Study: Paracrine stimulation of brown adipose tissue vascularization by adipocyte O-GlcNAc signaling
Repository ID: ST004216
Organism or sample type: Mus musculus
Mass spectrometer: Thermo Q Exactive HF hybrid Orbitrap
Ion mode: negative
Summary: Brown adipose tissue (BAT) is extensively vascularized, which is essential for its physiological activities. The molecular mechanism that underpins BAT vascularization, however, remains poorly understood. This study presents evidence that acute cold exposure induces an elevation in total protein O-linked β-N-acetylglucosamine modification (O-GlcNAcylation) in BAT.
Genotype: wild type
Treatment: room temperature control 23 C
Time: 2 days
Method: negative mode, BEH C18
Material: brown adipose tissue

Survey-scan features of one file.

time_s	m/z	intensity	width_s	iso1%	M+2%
67	96.970	1.9e5	12	-	-
67	462.172	1.6e5	5	20	-
67	200.056	1.3e5	5	9	-
67	110.025	1.2e5	4	4	-
67	124.040	8.0e4	48	-	-
67	368.077	5.6e4	6	12	-
67	165.019	4.3e4	9	-	-
67	244.059	4.1e4	5	-	-
67	311.049	3.6e4	4	-	-
67	140.035	3.3e4	8	-	-
67	76.516	2.5e4	6	-	-
67	327.023	2.3e4	5	-	-
67	307.055	2.1e4	4	-	-
67	487.131	1.6e4	4	-	-
67	82.030	1.4e4	4	-	-
67	333.094	1.3e4	4	-	-
67	70.260	1.3e4	5	-	-
67	374.157	7.5e4	4	19	-
67	198.075	7.4e4	10	8	-
67	260.045	5.9e4	12	-	-
67	454.113	5.5e4	6	20	-
67	152.035	4.9e4	3	-	-
67	231.135	3.7e4	9	-	-
67	131.084	3.5e4	12	-	-
67	341.039	3.1e4	4	-	-
67	333.057	2.8e4	5	-	-
67	242.805	2.3e4	6	-	-
67	245.086	2.0e4	6	-	-
67	243.321	1.6e4	4	-	-
67	269.058	1.2e4	4	-	-
68	122.025	1.3e5	11	-	-
70	146.966	1.3e5	2	-	-
70	134.110	8.9e4	10	8	-
71	210.044	2.1e5	9	-	-
71	309.112	1.3e4	12	-	-
71	237.088	2.3e4	5	-	-
71	437.214	1.9e4	13	-	-
72	191.020	1.1e5	18	7	-
73	126.002	4.1e4	5	-	-
73	166.051	2.7e4	23	-	-
73	169.992	2.6e4	5	-	-
73	215.033	1.2e4	7	-	-
73	126.905	1.3e5	11	-	-
73	254.080	3.3e4	13	-	-
73	119.947	3.0e4	28	-	-
73	201.124	2.3e4	8	-	-
73	129.987	2.2e4	5	-	-
73	244.100	2.0e4	10	-	-
74	281.099	1.2e5	13	-	-
74	215.065	1.3e4	8	-	-
75	128.018	1.5e4	6	-	-
76	146.966	2.9e5	13	-	-
76	75.009	2.3e5	10	-	-
76	99.926	1.8e4	9	-	-
77	112.986	1.3e5	3	-	-
77	96.970	1.2e5	4	-	-
77	101.024	1.0e5	2	-	-
79	101.024	1.0e5	2	-	-
80	116.072	1.5e5	11	-	-
82	96.970	1.0e5	12	-	-
82	138.056	1.5e4	23	-	-
82	103.040	4.8e4	31	6	-
83	133.106	1.3e5	9	-	-
84	88.988	1.2e5	14	-	-
84	279.098	6.1e4	6	16	-
84	261.088	2.8e4	5	14	-
84	145.051	1.5e4	7	-	-
85	101.024	1.1e5	6	-	-
85	129.976	1.9e4	30	-	-
85	146.966	2.2e5	16	-	-
85	187.109	3.2e4	12	-	-
87	75.009	2.9e5	6	-	-
88	227.067	1.5e4	11	19	-
90	88.988	1.4e5	8	3	-
90	101.024	1.2e5	35	-	-
90	179.056	1.8e4	7	-	-
90	110.970	1.2e4	30	-	-
90	105.019	4.4e4	36	-	-
91	119.036	2.0e4	12	-	-
92	122.025	1.2e5	8	-	-
92	112.986	8.5e4	4	-	-
93	88.040	3.8e4	83	-	-
93	112.986	7.3e4	4	-	-
93	202.108	3.1e4	23	-	-
94	161.046	8.7e4	7	-	-
94	87.009	3.4e4	9	-	-
95	96.970	7.9e4	7	-	-
95	476.093	2.1e4	8	-	-
97	161.046	8.4e4	5	-	-
97	292.140	5.9e4	24	-	-
97	134.047	3.6e4	14	7	-
97	179.056	1.5e4	5	-	-
99	88.988	1.3e5	6	-	-
101	96.970	7.2e4	4	-	-
101	88.988	1.3e5	6	-	-
102	357.069	1.8e4	9	15	-
103	135.031	3.8e4	8	-	-
103	330.069	2.8e5	8	10	-
103	116.072	1.2e5	6	-	-
103	535.154	5.6e4	5	19	-
103	268.071	3.1e4	8	-	-
103	381.054	1.6e4	9	19	-
103	619.109	1.3e4	7	-	-
104	303.050	5.3e4	9	10	33
104	335.061	5.0e4	15	-	-
104	365.050	4.0e4	10	11	-
104	352.051	3.4e4	11	16	-
104	557.137	2.0e4	6	24	-
104	145.051	1.6e4	4	-	-
104	355.136	1.4e4	15	-	-
104	325.032	1.3e4	21	-	-
105	161.046	8.9e4	6	-	-
105	124.040	6.8e4	14	-	-
105	397.031	4.4e4	12	13	-
106	116.072	1.1e5	3	-	-
106	190.054	1.7e4	4	-	-
107	145.051	1.5e4	3	-	-
107	96.970	7.4e4	4	-	-
109	158.979	8.1e4	5	-	-
109	161.046	8.3e4	3	-	-
110	190.054	3.1e4	4	-	-
110	116.072	1.1e5	5	-	-
110	145.051	1.5e4	12	-	-
111	112.986	8.9e4	7	-	-
111	282.084	4.3e4	8	13	-
112	130.087	2.8e5	14	-	-
112	75.009	2.9e5	6	-	-
112	158.979	6.8e4	3	-	-
112	179.056	1.6e4	16	-	-
112	181.072	1.3e4	40	-	-
114	130.984	1.6e4	55	-	-
114	161.046	8.7e4	9	-	-
114	190.054	7.2e4	6	8	-
115	116.072	1.0e5	5	-	-
116	112.986	8.4e4	4	-	-
116	75.009	2.9e5	4	-	-
117	105.019	4.4e4	13	-	-
117	306.925	2.0e4	57	-	-
118	126.905	1.9e5	44	-	-
118	116.072	1.0e5	6	-	-
119	131.071	6.6e4	8	8	-
119	96.970	5.9e4	5	-	-
120	88.988	1.3e5	6	4	-
120	99.926	2.3e4	55	-	-
120	105.019	4.5e4	14	-	-
120	129.976	2.3e4	29	-	-
121	146.961	4.9e4	65	-	-
121	145.051	1.7e4	2	-	-
121	179.056	1.5e4	8	-	-
122	116.072	1.0e5	3	-	-
123	164.927	1.8e4	34	-	-
123	288.936	1.5e4	32	21	-
124	179.056	1.5e4	4	-	-
124	101.024	1.0e5	9	-	-
125	126.905	1.3e5	18	-	-
127	87.009	3.4e4	10	-	-
127	145.051	1.5e4	6	-	-
127	116.072	9.5e4	4	-	-
127	242.943	1.5e4	32	-	-
128	96.970	5.7e4	13	-	-
129	75.009	2.4e5	1	-	-
129	112.986	8.0e4	5	-	-
130	101.024	1.0e5	2	-	-
130	124.040	6.6e4	8	-	-
130	191.946	4.0e4	32	-	-
130	116.072	1.0e5	3	-	-
130	304.914	2.4e4	31	-	-
131	88.988	7.3e4	9	-	-
131	190.054	2.2e4	9	-	-
131	112.986	7.5e4	3	-	-
131	179.056	1.4e4	4	-	-
132	87.009	3.3e4	7	-	-
134	700.106	1.7e4	4	30	-
134	145.051	1.5e4	3	-	-
135	662.159	2.7e5	5	22	7
135	684.143	2.4e4	6	26	-
135	330.575	1.8e4	6	-	-
137	101.024	1.1e5	8	-	-
137	190.054	4.7e4	7	9	-
137	147.045	3.1e4	2	-	-
137	145.051	1.7e4	4	-	-
138	96.970	5.1e4	3	-	-
138	161.046	9.2e4	27	-	-
139	116.929	3.4e4	20	-	-
139	320.073	1.9e4	4	-	-
139	309.005	1.2e4	12	-	-
140	147.045	2.4e5	3	-	-
140	163.929	1.5e4	4	-	-
140	172.099	1.9e5	4	-	-
140	122.025	1.3e5	42	-	-
140	237.091	1.2e5	5	8	-
140	101.024	1.1e5	2	-	-
140	179.056	1.7e4	20	-	-
141	164.068	5.2e4	6	-	-
141	164.066	2.1e4	3	-	-
141	173.097	1.7e4	4	-	-
141	130.992	1.3e5	9	-	-
141	124.040	7.4e4	17	-	-
141	164.077	5.1e4	4	-	-
141	306.058	1.3e4	11	-	-
